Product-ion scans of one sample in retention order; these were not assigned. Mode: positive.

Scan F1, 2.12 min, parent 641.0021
         mz  Relative %
=======================
    215.142          10
    277.109           9
    328.955           9
    375.959          10
    411.019          10
    542.002          15
    583.006          12
    601.037          10
    602.026          37
    641.003         100

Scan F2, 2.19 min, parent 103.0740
         mz  Relative %
=======================
     80.016          13
     85.067          15
     87.043          10
     88.023          14
     88.054           5
    103.074         100

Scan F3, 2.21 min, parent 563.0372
         mz  Relative %
=======================
    215.018          10
    271.035          13
    272.035           8
    282.950           9
    293.014         100
    293.146           8
    402.039          13
    423.272          10
    440.054           9
    536.217          11

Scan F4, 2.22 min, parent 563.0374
         mz  Relative %
=======================
     96.945          12
    212.084          11
    246.917          11
    268.201          13
    293.012         100
    294.014          35
    295.009          28
    296.017          12
    363.015          15
    402.968          12

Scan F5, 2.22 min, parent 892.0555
         mz  Relative %
=======================
    156.010          22
    271.031          44
    272.027           7
    273.032           3
    289.952           3
    393.974           4
    455.982           4
    622.029         100
    623.035          13

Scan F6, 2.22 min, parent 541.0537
         mz  Relative %
=======================
    117.026           7
    156.010          91
    201.011           7
    255.076           7
    271.031         100
    272.033          23
    273.028          12
    348.935           9
    402.732           8
    444.153           7

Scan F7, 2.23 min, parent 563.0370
         mz  Relative %
=======================
     86.095           7
    271.042          11
    291.009           7
    292.945           8
    293.011         100
    294.011          24
    295.009          15
    311.021           9
    363.009          11
    519.031           7

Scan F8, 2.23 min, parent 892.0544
         mz  Relative %
=======================
    156.010          25
    212.919           3
    271.031          47
    272.036          13
    273.028           3
    393.984           4
    477.986           5
    539.997          10
    622.029         100
    623.025          11

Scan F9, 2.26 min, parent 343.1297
         mz  Relative %
=======================
    103.046           2
    108.869           2
    163.078          10
    213.065           4
    214.072           3
    269.046           3
    292.059           2
    325.121           2
    341.159           3
    343.131         100

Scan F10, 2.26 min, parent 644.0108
         mz  Relative %
=======================
    337.119           4
    402.011           5
    500.001           4
    538.008           5
    562.018           5
    582.027           6
    602.024          16
    641.003          37
    641.501           5
    644.009         100

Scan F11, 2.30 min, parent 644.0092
         mz  Relative %
=======================
    254.926           4
    297.985           3
    307.007           4
    323.085           3
    358.050           3
    401.280           3
    426.958           3
    602.019          12
    641.002          19
    644.012         100

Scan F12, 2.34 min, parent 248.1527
         mz  Relative %
=======================
     84.079           9
    118.088          11
    155.114          26
    179.082          11
    208.086           8
    225.088         100
    226.096           9
    229.204          36
    240.141          11
    248.153          74

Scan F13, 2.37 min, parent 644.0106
         mz  Relative %
=======================
    224.939           4
    477.993           4
    540.005           5
    582.006           9
    602.023          22
    603.023           8
    641.008          22
    641.509           7
    642.016           7
    644.008         100

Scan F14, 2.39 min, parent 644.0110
         mz  Relative %
=======================
    329.005           2
    491.174           2
    494.928           2
    495.298           3
    575.690           3
    602.026          14
    641.005          14
    641.498           3
    642.011           3
    644.009         100

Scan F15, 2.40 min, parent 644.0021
         mz  Relative %
=======================
    311.001           3
    343.932           3
    393.970           4
    499.217           3
    582.016           6
    602.023          20
    640.480           3
    641.001          31
    641.505          18
    644.011         100

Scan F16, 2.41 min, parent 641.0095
         mz  Relative %
=======================
     89.108          13
    203.029          12
    261.106          13
    337.122          12
    518.012          15
    542.005          21
    582.022          15
    602.031          49
    609.807          15
    641.001         100

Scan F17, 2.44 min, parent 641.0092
         mz  Relative %
=======================
    269.960           8
    389.177           9
    455.979          18
    474.917           8
    521.153           8
    525.529          10
    560.904           9
    602.022          82
    637.979          14
    641.008         100

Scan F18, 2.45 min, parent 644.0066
         mz  Relative %
=======================
    297.970           2
    307.084           2
    311.954           4
    476.900           3
    532.837           2
    562.007           3
    602.026          14
    641.003          20
    641.508          12
    644.010         100

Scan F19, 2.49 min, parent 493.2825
         mz  Relative %
=======================
    140.068           7
    155.119          12
    204.860           7
    214.163           7
    240.174          12
    251.067           8
    265.085           7
    467.276           8
    476.253           8
    493.283         100

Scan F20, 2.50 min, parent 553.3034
         mz  Relative %
=======================
    100.075          18
    171.148          10
    267.071          10
    268.068          18
    339.144          10
    373.169           9
    381.938           9
    431.745          13
    469.958           9
    553.301         100

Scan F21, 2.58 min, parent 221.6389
         mz  Relative %
=======================
    106.862           9
    107.048         100
    131.086           8
    149.060          12
    153.966           8
    178.131           9
    188.021          11
    206.113          24
    207.110          10
    214.917           8

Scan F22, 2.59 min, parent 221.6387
         mz  Relative %
=======================
     93.070           8
    107.047         100
    108.052          11
    130.124          10
    136.117          10
    170.166           8
    205.898           8
    206.118          63
    206.244           7
    207.128           7

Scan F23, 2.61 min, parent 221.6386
         mz  Relative %
=======================
    107.049         100
    124.066           6
    128.056           7
    175.092           9
    180.952           8
    199.069          17
    200.034           6
    206.116          34
    207.120          16
    211.087           8

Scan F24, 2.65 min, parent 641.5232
         mz  Relative %
=======================
    227.922          23
    248.978          21
    310.996          35
    367.901          22
    539.944          21
    562.018          26
    582.023          31
    602.019         100
    603.035          22
    617.963          28

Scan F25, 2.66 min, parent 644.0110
         mz  Relative %
=======================
    198.920           2
    351.960           2
    385.045           2
    393.977           2
    455.979           3
    515.466           3
    539.969           3
    602.021          10
    641.001          12
    644.012         100

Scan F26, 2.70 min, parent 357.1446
         mz  Relative %
=======================
    149.062           5
    180.145           7
    221.045           6
    228.075           8
    229.037          15
    256.073           6
    329.068          17
    334.947           6
    337.204           7
    357.147         100

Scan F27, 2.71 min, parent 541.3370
         mz  Relative %
=======================
    100.074          11
    171.150          18
    206.133           8
    207.123          10
    229.149           9
    291.970           9
    326.947           8
    507.518           7
    539.268           9
    541.341         100

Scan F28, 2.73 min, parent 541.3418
         mz  Relative %
=======================
    100.074          10
    206.117           9
    262.008           8
    394.064           6
    452.284           7
    455.112           7
    498.472           7
    527.953           7
    538.250           8
    541.340         100

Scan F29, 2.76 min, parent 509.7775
         mz  Relative %
=======================
     86.099          12
    187.106         100
    197.127          22
    207.094          11
    213.203          13
    266.992          11
    379.012          12
    507.238          12
    507.262          13
    508.253          11

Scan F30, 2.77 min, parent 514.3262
         mz  Relative %
=======================
     86.093          10
    187.108         100
    209.206           6
    300.191           9
    310.215           6
    327.050           6
    328.210           6
    371.037           5
    457.026           5
    514.322          35

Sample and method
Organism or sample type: Homo sapiens
Instrument: impact
Method: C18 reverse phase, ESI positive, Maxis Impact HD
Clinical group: healthy
Extract: ethanol-water (9:1)
Material: feces
Time: day 12
Dataset: Malawi Legume Study
